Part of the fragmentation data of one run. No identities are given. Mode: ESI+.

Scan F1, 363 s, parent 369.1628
142.9359 100
367.2787 41
308.9037 36
359.8706 35
320.8790 34
353.8739 33
367.1930 33
186.1687 32
263.8738 32
102.0529 31
367.1529 29
159.1175 27
293.0943 27
323.0180 25

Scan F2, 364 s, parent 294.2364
294.2402 100
275.0869 38
275.2719 24
189.0385 20
277.0024 20
122.0337 19
263.2360 18
274.8772 18
250.9347 17
100.0837 17
273.9807 17
277.2098 11
278.2126 6
235.2763 6

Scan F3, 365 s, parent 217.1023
217.1055 100
149.0062 9
133.9281 9

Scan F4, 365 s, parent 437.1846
437.1871 100
419.1736 44
375.2387 15
420.1815 9
261.1702 7
287.1920 7
243.1637 7
401.1685 7
331.2230 6
223.1407 5
241.1475 5
421.2181 5
383.1479 5
365.1435 5

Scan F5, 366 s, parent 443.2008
443.2061 100
437.1894 17
419.1794 11
363.3020 6
142.9381 5
420.1814 5
401.1687 4
438.2235 4
157.0800 3
381.2866 3
384.1531 3
438.1927 3
421.1802 3
363.2481 3

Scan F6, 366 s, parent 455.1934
437.1870 100
455.1983 44
375.2399 23
438.1943 17
376.2414 14
287.1883 14
439.1809 11
373.1985 10
241.1485 8
225.1504 6
440.1825 6
243.1631 6
258.9993 5
453.1588 5

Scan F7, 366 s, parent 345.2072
345.2096 100
327.1991 56
91.0531 25
163.0764 20
335.0624 10
173.1066 10
215.1261 10
223.1407 10
343.2522 9
230.8669 8
329.2148 8
155.1153 8
227.2163 7
215.0765 7

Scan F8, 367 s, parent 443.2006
443.2057 100
437.1839 17
363.3101 16
419.1745 15
383.1583 8
381.2769 7
364.3122 7
382.2815 5
441.3138 4
355.8914 4
420.1792 4
363.2547 3
439.1891 3
198.1325 3

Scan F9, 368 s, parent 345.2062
345.2081 100
327.2030 51
159.0137 20
325.1909 18
273.0957 12
286.2079 11
342.1872 10
342.8792 10
309.9147 8
328.2080 8
328.2319 8
309.1839 7
333.0196 7
229.0851 6

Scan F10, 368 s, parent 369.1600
369.1635 100
190.9507 59
351.1452 48
136.9218 33
154.9308 33
172.9410 28
353.0381 20
97.0645 17
93.0697 16
349.1785 15
328.2299 14
336.1777 14
151.0722 14
367.2798 14

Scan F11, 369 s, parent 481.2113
481.2121 100
419.2721 25
243.1602 15
279.1777 14
401.2626 10
233.0722 7
375.2404 6
288.1895 6
331.2183 6
269.1843 6
259.1614 5
305.1983 5
313.2056 5
287.0109 5

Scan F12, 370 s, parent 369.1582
369.1602 100
190.9546 20
136.9196 12
172.9387 10
367.1838 9
208.9612 7
367.3012 7
351.1537 6
121.1039 6
328.2070 5
345.2086 5
159.0587 5
331.2259 4
210.9604 4

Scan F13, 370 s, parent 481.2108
481.2119 100
419.2649 19
261.1695 16
401.2489 11
375.2414 9
225.1549 9
331.2086 8
287.1858 7
279.1866 6
173.1540 6
113.0019 5
399.2351 5
251.0807 5
305.1983 5

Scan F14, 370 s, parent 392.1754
387.1685 100
369.1576 41
373.1562 33
151.1471 26
99.0438 25
219.0633 21
293.1936 20
374.1726 20
99.0019 19
190.9517 19
390.1779 19
367.9009 18
135.1161 17
378.8186 16

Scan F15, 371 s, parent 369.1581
369.1621 100
190.9531 34
172.9431 17
351.1524 12
136.9183 11
333.1436 10
150.1364 6
345.2245 6
134.0868 6
303.1526 5
154.9337 5
208.9621 5
321.1388 4
359.8655 4

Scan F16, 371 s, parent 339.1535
339.1532 100
142.9354 20
99.9850 7
220.1310 7
337.0894 6
310.8610 5
285.2238 5
283.1162 3

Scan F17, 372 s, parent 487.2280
227.2008 100
487.2346 72
228.1984 14
407.3422 9
133.0878 9
367.2802 8
283.1717 7
333.1752 7
485.3423 7
378.2180 6
197.1150 6
149.0215 6
336.1762 6
255.0623 5

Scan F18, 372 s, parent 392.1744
369.1553 100
387.1768 85
136.9225 50
154.9312 48
370.1599 41
190.9490 37
372.1652 36
309.2313 35
208.9613 35
373.1431 35
276.8275 31
328.8739 31
390.1777 28
348.8670 28

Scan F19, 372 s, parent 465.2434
227.1994 100
385.2902 93
386.2932 19
166.0894 8
228.2003 8
183.1805 7
174.0667 7
210.1120 6
251.0829 6
232.1265 5
465.2491 5
99.0422 5
133.0846 5
178.1199 5

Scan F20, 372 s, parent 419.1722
419.1768 100
401.1664 50
365.1450 38
383.1549 38
227.1978 34
203.1047 26
258.9943 22
401.3279 20
295.0190 19
223.9698 18
344.1828 18
361.8699 17
329.3792 17
373.0862 17

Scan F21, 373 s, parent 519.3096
519.3157 100
227.2001 94
228.2000 30
507.4984 26
516.3071 20
508.0055 12
517.3661 11
399.9897 10
144.0801 9
352.9873 8
460.5110 8
257.0758 8
441.2516 7
516.7947 7

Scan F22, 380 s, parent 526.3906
227.1995 100
526.3947 45
509.3627 26
228.2010 18
133.0838 11
502.4885 6
445.2937 6
243.1538 6
419.2642 5
523.2885 5
366.8592 5
146.0417 5
421.2200 5
265.3094 5

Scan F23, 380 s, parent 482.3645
227.1992 100
228.2045 36
482.3678 35
465.3414 22
413.2311 14
100.0382 12
247.0974 12
368.8965 11
203.1346 11
420.1694 11
330.8449 11
405.2065 10
384.8770 10
402.1928 10

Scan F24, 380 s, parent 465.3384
227.1977 100
465.3424 35
228.2070 27
359.8627 13
370.3629 13
212.9013 13
407.1672 12
133.0823 12
405.3079 11
398.8505 11
433.8101 11
445.1637 10
383.1547 10
284.1344 10

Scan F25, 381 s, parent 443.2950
443.2957 100
401.1707 25
283.2586 19
419.1693 18
397.0181 17
402.1783 16
348.8024 16
437.1893 16
195.9601 16
441.2954 16
221.0419 15
337.2005 14
241.1000 14
420.1706 13

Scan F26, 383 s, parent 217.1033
217.1039 100
215.0931 9
199.9220 8
163.1094 7

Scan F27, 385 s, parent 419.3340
359.3055 100
299.2735 84
123.1158 64
95.0834 37
149.1287 37
189.1671 36
191.1789 33
359.2503 32
161.1306 31
300.2743 30
217.1958 25
138.0340 24
360.2988 23
109.1424 22

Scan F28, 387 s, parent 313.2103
313.2108 100
279.1579 10
138.9918 10
149.0623 9
222.8869 7
253.0120 7
207.0654 7
177.8991 6
215.0622 5
255.7240 3

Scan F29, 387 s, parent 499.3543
499.3601 100
497.3461 9
497.3166 9
283.1743 8
133.0903 6
117.0949 5
305.1540 5
181.0780 4
382.8421 4
450.8172 4
457.3171 4
497.2817 4
401.2458 4
177.1126 4

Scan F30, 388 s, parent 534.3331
534.3354 100
531.3392 11
89.0581 8
532.3652 5
531.8205 5
177.1138 4
134.0872 3
169.2004 3
118.0912 3
523.8406 3
531.8972 3
217.1544 3
272.7016 3
187.0335 3

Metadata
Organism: Homo sapiens
Acquired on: maXis
Clinical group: healthy
Material: facial skin swab
Extract: ethanol-water 1:1
Method: C18 reverse phase, ESI positive, maXis
Study: Shiseido skin samples
Keywords: skin, beauty products
Repository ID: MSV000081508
